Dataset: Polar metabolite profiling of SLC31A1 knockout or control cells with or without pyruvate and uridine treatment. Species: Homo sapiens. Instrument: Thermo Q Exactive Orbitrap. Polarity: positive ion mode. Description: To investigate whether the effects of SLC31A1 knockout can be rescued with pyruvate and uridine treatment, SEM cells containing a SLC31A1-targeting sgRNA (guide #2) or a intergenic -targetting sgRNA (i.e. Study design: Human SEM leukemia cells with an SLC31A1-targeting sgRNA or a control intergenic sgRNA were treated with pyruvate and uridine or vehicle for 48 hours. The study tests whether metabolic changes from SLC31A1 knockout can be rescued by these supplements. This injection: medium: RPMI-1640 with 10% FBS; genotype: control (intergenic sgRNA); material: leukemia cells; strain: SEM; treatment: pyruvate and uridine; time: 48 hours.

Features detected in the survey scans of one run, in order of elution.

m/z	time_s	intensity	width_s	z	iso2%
379.085	478	6.9e4	46	-	-
234.086	478	5.4e4	9	-	-
430.089	479	4.1e5	54	-	-
810.127	479	3.2e5	15	1	-
129.066	479	1.7e5	15	-	-
471.112	479	1.5e5	7	-	-
180.087	479	1.5e5	18	-	-
356.107	479	1.2e5	45	-	-
554.131	479	1.1e5	18	-	-
297.097	479	1.0e5	6	-	-
272.087	479	8.3e4	51	-	-
290.086	479	8.1e4	54	-	-
150.066	479	7.0e4	6	-	-
319.022	479	6.9e4	7	-	-
140.071	479	6.1e4	19	-	-
305.001	479	5.8e4	10	-	-
363.091	481	2.6e5	19	-	-
366.114	481	2.5e5	10	-	-
285.046	481	1.9e5	9	-	-
98.984	481	1.6e5	9	-	-
127.050	481	1.4e5	19	-	-
320.096	481	1.1e5	31	-	-
230.186	481	9.5e4	10	-	-
161.165	481	7.9e4	67	-	-
317.085	481	5.6e4	21	-	-
446.052	482	3.8e5	10	-	-
195.061	482	2.8e5	36	-	-
448.049	482	2.6e5	9	-	-
173.021	482	2.5e5	10	-	-
336.072	482	1.9e5	19	-	-
245.113	482	1.6e5	28	-	-
178.035	482	1.4e5	40	-	-
199.071	482	1.4e5	24	-	-
283.049	482	1.1e5	7	-	-
287.043	482	1.1e5	9	-	-
79.229	482	1.1e5	6	-	-
194.084	482	1.0e5	103	-	-
181.061	482	9.1e4	21	-	-
383.091	482	8.7e4	12	-	-
399.086	482	8.7e4	24	-	-
498.108	482	8.5e4	12	-	-
572.142	482	7.9e4	22	-	-
413.065	482	7.7e4	40	-	-
146.980	482	7.1e4	19	-	-
318.080	482	6.7e4	66	-	-
301.102	482	6.3e4	10	-	-
566.132	484	4.0e5	13	1	-
336.052	484	3.9e5	10	-	-
444.055	484	3.5e5	9	-	-
499.055	484	3.0e5	9	-	-
359.107	484	2.5e5	34	-	-
707.069	484	2.5e5	9	-	-
501.053	484	2.5e5	9	-	-
90.055	484	2.4e5	18	-	-
342.042	484	2.4e5	9	-	-
246.061	484	2.2e5	73	-	-
497.058	484	2.1e5	9	-	-
227.102	484	2.0e5	27	-	-
177.043	484	1.9e5	9	-	-
307.065	484	1.8e5	61	-	-
494.150	484	1.8e5	12	-	-
721.049	484	1.7e5	10	-	-
179.040	484	1.7e5	9	-	-
233.065	484	1.7e5	19	-	-
139.039	484	1.7e5	33	-	-
200.055	484	1.3e5	42	-	-
503.050	484	1.1e5	6	-	-
168.011	484	1.0e5	22	-	-
359.038	484	1.0e5	12	-	-
450.046	484	1.0e5	6	-	-
375.149	484	9.8e4	33	-	-
660.060	484	9.8e4	6	-	-
404.128	484	9.3e4	89	-	-
335.096	484	9.2e4	54	-	-
544.151	484	8.6e4	13	-	-
350.107	484	8.5e4	100	-	-
291.118	484	8.5e4	43	-	-
143.045	484	8.4e4	48	-	-
271.043	484	7.3e4	9	-	-
433.143	484	7.0e4	9	-	-
322.112	484	6.9e4	42	-	-
182.045	484	6.5e4	13	-	-
190.071	485	3.8e5	25	-	-
239.066	485	3.8e5	43	-	-
315.079	485	3.5e5	21	-	-
232.042	485	3.4e5	16	-	-
304.065	485	3.4e5	18	-	-
296.096	485	3.1e5	82	-	-
185.044	485	3.0e5	27	-	-
258.060	485	2.8e5	43	-	-
142.050	485	2.7e5	42	-	-
218.066	485	2.6e5	24	-	-
291.051	485	2.6e5	12	-	-
193.047	485	2.4e5	18	-	-
208.081	485	2.2e5	34	-	-
147.029	485	2.2e5	7	-	-
208.045	485	2.1e5	66	-	-
308.077	485	1.9e5	12	-	-
362.107	485	1.8e5	42	-	-
106.086	485	1.7e5	39	-	-
206.066	485	1.6e5	61	-	-
264.071	485	1.6e5	27	-	-
410.071	485	1.6e5	12	-	-
273.071	485	1.6e5	37	-	-
176.055	485	1.5e5	22	-	-
305.097	485	1.4e5	43	-	-
316.063	485	1.4e5	48	-	-
482.093	485	1.4e5	10	-	-
287.075	485	1.3e5	12	-	-
582.127	485	1.2e5	28	-	-
126.055	485	1.2e5	43	-	-
358.054	485	1.1e5	16	-	-
290.098	485	9.8e4	18	-	-
203.074	485	7.8e4	19	-	-
158.081	485	7.6e4	52	-	-
260.076	487	3.1e5	46	-	-
160.060	487	2.2e5	33	-	-
214.032	487	2.0e5	16	-	-
304.113	487	1.5e5	36	-	-
333.080	487	1.3e5	30	-	-
261.071	487	1.2e5	24	-	-
173.044	487	1.1e5	31	-	-
352.122	487	9.8e4	45	-	-
192.032	487	8.6e4	16	-	-
140.034	487	7.6e4	57	-	-
364.067	487	6.8e4	10	-	-
395.127	487	6.8e4	36	-	-
279.090	487	6.4e4	25	-	-
243.061	487	6.3e4	16	-	-
216.086	488	3.2e5	25	-	-
259.092	488	2.9e5	21	-	-
263.087	488	2.6e5	22	-	-
174.076	488	2.4e5	33	-	-
354.082	488	1.5e5	12	-	-
188.092	488	1.5e5	31	-	-
146.045	488	1.4e5	57	-	-
405.112	488	1.3e5	49	-	-
242.066	488	1.2e5	31	-	-
313.033	488	1.0e5	19	-	-
158.045	488	9.4e4	34	-	-
246.108	488	8.0e4	36	-	-
378.101	488	7.7e4	54	-	-
357.139	488	7.7e4	54	-	-
374.118	488	7.6e4	46	-	-
289.102	488	7.0e4	13	-	-
408.112	490	2.0e5	39	-	-
273.058	490	1.6e5	19	-	-
407.080	490	1.5e5	28	-	-
303.068	490	1.3e5	30	-	-
124.039	490	1.3e5	37	-	-
227.066	490	1.1e5	67	-	-
304.102	490	9.3e4	24	-	-
194.102	490	6.9e4	24	-	-
394.143	490	6.6e4	10	-	-
602.155	491	1.4e5	27	-	-
174.087	491	7.2e4	9	-	-
421.334	491	6.8e4	37	-	-
138.076	491	5.3e4	13	-	-
203.056	493	1.2e5	36	-	-
666.129	493	1.1e5	9	-	-
329.097	493	8.3e4	18	-	-
323.079	493	7.6e4	93	-	-
162.076	494	3.1e5	55	-	-
238.092	494	2.7e5	30	-	-
166.090	494	2.7e5	24	-	-
270.108	494	1.6e5	22	-	-
366.138	494	1.3e5	76	-	-
294.117	494	7.9e4	18	-	-
332.074	496	3.3e5	12	-	-
123.988	496	1.4e5	12	-	-
361.074	496	8.4e4	22	-	-
314.084	496	8.3e4	14	-	-
317.047	496	6.9e4	13	-	-
209.044	496	6.7e4	24	-	-
322.105	496	6.6e4	8	-	-
347.057	497	2.6e5	24	-	-
403.083	497	1.5e5	69	-	-
387.088	497	1.1e5	57	-	-
297.068	497	9.8e4	31	-	-
259.140	497	6.5e4	9	-	-
247.140	499	3.2e5	15	-	-
340.076	499	1.4e5	12	-	-
396.111	499	1.1e5	49	-	-
401.068	499	8.4e4	25	-	-
360.139	499	5.4e4	24	-	-
363.031	499	5.1e4	6	-	-
384.102	500	9.3e4	14	-	-
628.130	500	8.8e4	19	-	-
344.107	500	6.9e4	8	-	-
346.123	500	5.7e4	8	-	-
395.013	500	5.3e4	9	-	-
237.108	500	4.9e4	6	-	-
231.047	502	1.9e5	9	-	-
267.090	502	8.3e4	24	-	-
186.059	502	6.7e4	9	-	-
308.133	502	6.1e4	17	-	-
372.091	502	5.6e4	17	-	-
323.107	502	4.9e4	13	-	-
288.069	503	1.5e5	15	-	-
349.122	503	1.2e5	19	-	-
191.102	503	1.1e5	15	-	-
205.118	503	9.6e4	15	-	-
187.108	503	7.0e4	10	-	-
88.112	503	6.5e4	15	-	-
228.050	503	6.5e4	15	-	-
199.060	503	5.5e4	12	-	-
205.082	503	4.9e4	12	-	-
376.094	505	1.4e5	22	-	-
332.096	505	1.4e5	37	-	-
274.055	505	1.3e5	12	-	-
225.048	505	9.5e4	9	-	-
595.112	505	9.3e4	16	-	-
431.057	505	8.2e4	16	-	-
412.143	505	7.5e4	12	-	-
435.116	505	6.5e4	10	-	-
275.123	505	6.3e4	12	-	-
434.096	505	6.2e4	9	-	-
416.138	505	4.8e4	7	-	-
394.104	506	2.7e5	19	1	-
196.073	506	2.1e5	22	-	-
292.102	506	1.9e5	78	-	-
274.092	506	1.7e5	22	-	-
197.056	506	1.4e5	15	-	-
512.160	506	1.4e5	13	-	-
584.143	506	1.4e5	16	-	-
333.059	506	1.2e5	15	-	-
168.085	506	6.2e4	27	-	-
446.085	506	6.1e4	12	-	-
300.070	506	5.9e4	12	-	-
530.171	506	5.5e4	6	-	-
255.059	506	4.9e4	7	-	-
276.118	506	4.8e4	10	-	-
107.065	508	3.5e5	10	-	-
78.067	508	3.0e5	10	-	-
310.112	508	2.1e5	16	-	-
556.148	508	1.2e5	18	-	-
328.103	508	9.8e4	12	-	-
338.097	508	9.3e4	21	-	-
124.073	508	8.2e4	9	-	-
391.097	508	6.1e4	13	-	-
343.043	508	5.7e4	10	-	-
170.117	508	5.1e4	22	-	-
363.069	509	2.7e5	10	-	-
132.056	509	1.3e5	13	-	-
132.058	509	9.9e4	15	-	-
211.019	509	9.6e4	12	-	-
288.055	509	8.4e4	12	-	-
460.145	509	7.7e4	9	-	-
328.112	509	5.9e4	16	-	-
524.160	511	2.6e5	12	-	-
218.113	511	1.9e5	21	-	-
394.132	511	1.6e5	12	-	-
293.010	511	8.5e4	13	-	-
362.073	511	7.9e4	6	-	-
401.212	511	7.2e4	16	-	-
357.117	511	6.8e4	7	-	-
542.172	511	6.7e4	12	-	-
385.051	511	6.1e4	9	-	-
179.037	511	4.8e4	10	-	-
133.063	512	3.1e5	18	-	-
176.092	512	2.8e5	12	-	-
164.091	512	2.6e5	21	-	-
358.113	512	2.2e5	10	-	-
194.117	512	2.0e5	133	-	-
568.148	512	1.5e5	10	-	-
196.064	512	1.3e5	16	-	-
157.074	512	1.1e5	18	-	-
322.123	512	9.0e4	12	-	-
330.128	512	8.6e4	52	-	-
472.145	512	8.5e4	7	-	-
510.144	512	6.9e4	13	-	-
327.007	512	6.7e4	33	-	-
532.131	512	6.1e4	7	-	-
180.113	512	5.9e4	22	-	-
75.100	512	5.9e4	9	-	-
241.154	512	4.9e4	10	-	-
82.052	512	3.8e4	7	-	-
124.999	514	2.3e5	9	-	-
424.143	514	1.6e5	15	-	-
433.329	514	9.2e4	22	-	-
540.156	514	8.7e4	12	-	-
371.040	514	7.4e4	12	-	-
250.988	514	7.1e4	33	-	-
306.098	514	7.0e4	6	-	-
444.169	514	5.6e4	10	-	-
444.378	514	5.5e4	10	-	-
182.033	514	5.3e4	22	-	-
294.109	515	3.0e5	12	-	-
175.072	515	2.1e5	13	-	-
463.088	515	1.8e5	19	-	-
164.067	515	1.5e5	33	-	-
290.134	515	1.0e5	13	-	-
165.095	515	8.5e4	15	-	-
138.091	515	7.0e4	22	-	-
455.121	515	6.7e4	12	-	-
158.165	515	6.0e4	16	-	-
120.044	515	5.9e4	7	-	-
251.124	517	2.2e5	16	-	-
86.096	517	1.2e5	6	-	-
140.126	517	6.8e4	34	-	-
87.063	517	6.5e4	13	-	-
84.064	517	6.4e4	10	-	-
135.095	518	3.4e5	13	-	-
284.105	518	8.5e4	6	-	-
115.123	518	7.5e4	42	-	-
251.113	518	7.3e4	15	-	-
505.118	518	6.0e4	12	-	-
445.976	518	5.5e4	10	-	-
86.096	520	1.7e5	10	-	-
132.072	520	1.4e5	16	-	-
362.082	520	1.1e5	7	-	-
132.082	520	1.1e5	12	-	-
432.142	520	1.0e5	6	-	-
365.069	520	8.7e4	18	-	-
375.197	520	8.3e4	12	-	-
98.984	521	1.9e5	10	-	-
71.073	521	1.5e5	13	-	-
146.165	521	1.0e5	75	-	-
159.185	521	7.6e4	36	-	-
207.097	521	6.8e4	12	-	-
101.060	521	6.6e4	28	-	-
442.127	523	3.0e5	7	-	-
373.053	523	2.7e5	9	-	-
367.036	523	2.4e5	18	-	-
362.107	523	2.3e5	18	-	-
480.114	523	1.9e5	12	-	-
188.103	523	1.1e5	9	-	-
287.075	523	1.1e5	16	-	-
526.139	523	1.0e5	16	-	-
165.113	523	9.7e4	45	-	-
348.139	523	8.6e4	28	-	-
368.097	524	3.3e5	10	-	-
291.068	524	3.1e5	21	-	-
258.002	524	2.4e5	15	-	-
337.093	524	2.2e5	27	-	-
398.127	524	1.8e5	55	-	-
284.097	524	1.8e5	24	-	-
315.068	524	1.8e5	12	-	-
304.065	524	1.7e5	22	-	-
379.133	524	1.7e5	19	-	-
131.082	524	1.6e5	13	-	-
450.104	524	1.6e5	10	-	-
230.078	524	1.6e5	9	-	-
403.083	524	1.5e5	38	-	-
282.081	524	1.3e5	25	-	-
447.111	524	1.2e5	28	-	-
338.085	524	1.2e5	21	-	-
458.100	524	8.8e4	6	-	-
185.044	524	7.5e4	13	-	-
155.034	524	6.1e4	13	-	-
319.062	525	3.5e5	16	-	-
148.004	525	3.5e5	15	-	-
275.076	525	3.2e5	16	-	-
377.117	525	2.2e5	13	-	-
267.118	525	2.0e5	19	-	-
380.117	525	1.9e5	43	-	-
501.066	525	1.8e5	7	-	-
258.054	525	1.8e5	15	-	-
552.101	525	1.5e5	10	-	-
376.050	525	1.5e5	6	-	-
273.071	525	1.5e5	19	-	-
230.027	525	1.4e5	10	-	-
285.058	525	1.3e5	21	-	-
458.085	525	1.3e5	28	-	-
424.107	525	1.3e5	13	-	-
562.103	525	1.2e5	9	-	-
201.051	525	1.2e5	12	-	-
176.055	525	1.2e5	15	-	-
303.069	525	1.2e5	40	-	-
365.106	525	1.1e5	38	-	-
200.055	525	1.1e5	12	-	-
387.102	525	1.1e5	21	-	-
485.074	525	1.0e5	24	-	-
273.018	525	1.0e5	6	-	-
513.145	525	9.3e4	15	-	-
277.074	525	8.7e4	18	-	-
119.045	525	7.2e4	18	-	-
182.045	525	6.8e4	13	-	-
351.009	527	3.6e5	12	-	-
168.011	527	3.6e5	12	-	-
324.091	527	3.2e5	22	-	-
399.011	527	3.0e5	18	-	-
319.075	527	2.2e5	13	-	-
264.071	527	2.1e5	18	-	-
333.064	527	2.1e5	19	-	-
289.054	527	2.0e5	19	-	-
400.143	527	1.9e5	25	-	-
398.031	527	1.8e5	10	-	-
523.047	527	1.7e5	9	-	-
314.107	527	1.7e5	25	-	-
773.069	527	1.4e5	7	-	-
405.207	527	1.3e5	16	-	-
233.064	527	1.3e5	19	-	-
279.070	527	1.3e5	15	-	-
172.133	527	1.0e5	48	-	-
406.096	527	9.9e4	22	-	-
108.011	527	9.8e4	13	-	-
431.092	527	9.4e4	16	-	-
386.118	527	9.2e4	18	-	-
412.097	527	8.7e4	7	-	-
